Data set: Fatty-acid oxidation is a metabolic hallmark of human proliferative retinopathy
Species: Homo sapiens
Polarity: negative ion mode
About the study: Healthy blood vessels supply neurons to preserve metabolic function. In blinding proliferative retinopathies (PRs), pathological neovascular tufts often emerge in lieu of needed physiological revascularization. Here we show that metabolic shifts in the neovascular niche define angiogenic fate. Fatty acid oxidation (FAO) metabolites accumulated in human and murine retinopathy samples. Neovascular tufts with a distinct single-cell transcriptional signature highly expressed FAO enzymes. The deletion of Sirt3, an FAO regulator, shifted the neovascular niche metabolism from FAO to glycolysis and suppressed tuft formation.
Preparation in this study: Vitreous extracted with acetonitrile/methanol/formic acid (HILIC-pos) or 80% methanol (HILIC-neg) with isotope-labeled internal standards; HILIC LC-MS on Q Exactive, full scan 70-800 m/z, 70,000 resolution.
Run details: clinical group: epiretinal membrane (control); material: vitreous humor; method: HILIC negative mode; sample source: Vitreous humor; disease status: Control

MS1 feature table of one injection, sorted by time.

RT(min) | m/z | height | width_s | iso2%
2.34 | 90.986 | 8.5e5 | 7 | -
2.34 | 155.947 | 3.7e5 | 24 | -
2.35 | 123.012 | 8.6e5 | 10 | -
2.35 | 110.993 | 1.8e5 | 23 | -
2.35 | 96.977 | 1.5e5 | 3 | -
2.35 | 212.058 | 1.4e5 | 8 | -
2.35 | 156.013 | 1.0e6 | 34 | -
2.36 | 232.925 | 9.8e5 | 22 | -
2.36 | 232.979 | 4.2e5 | 25 | -
2.36 | 187.977 | 1.4e5 | 23 | -
2.37 | 253.021 | 1.6e6 | 26 | -
2.37 | 157.033 | 2.8e5 | 29 | -
2.37 | 169.963 | 1.5e5 | 25 | -
2.37 | 292.892 | 1.5e5 | 14 | -
2.37 | 208.935 | 1.9e5 | 13 | -
2.37 | 287.044 | 1.8e5 | 25 | -
2.38 | 85.029 | 1.6e5 | 2 | -
2.38 | 196.994 | 4.7e5 | 26 | -
2.39 | 212.061 | 2.5e5 | 2 | -
2.40 | 146.082 | 5.4e5 | 4 | -
2.40 | 141.001 | 1.4e5 | 4 | -
2.41 | 175.036 | 3.7e5 | 13 | -
2.41 | 207.059 | 1.4e5 | 16 | -
2.41 | 115.040 | 1.4e5 | 17 | -
2.41 | 267.036 | 6.7e5 | 28 | -
2.41 | 121.030 | 3.1e5 | 31 | -
2.41 | 379.083 | 2.3e5 | 10 | -
2.42 | 85.029 | 1.3e5 | 2 | -
2.42 | 130.062 | 4.1e5 | 4 | -
2.42 | 286.047 | 1.7e5 | 17 | -
2.42 | 130.082 | 1.3e5 | 2 | -
2.43 | 377.086 | 5.7e5 | 14 | -
2.43 | 212.061 | 2.3e5 | 2 | -
2.43 | 95.980 | 2.1e5 | 25 | -
2.43 | 255.017 | 1.4e5 | 21 | -
2.44 | 88.040 | 1.1e6 | 4 | -
2.44 | 146.082 | 7.7e5 | 3 | -
2.44 | 284.268 | 1.3e5 | 3 | -
2.44 | 174.962 | 2.4e5 | 22 | -
2.44 | 304.053 | 3.0e5 | 6 | -
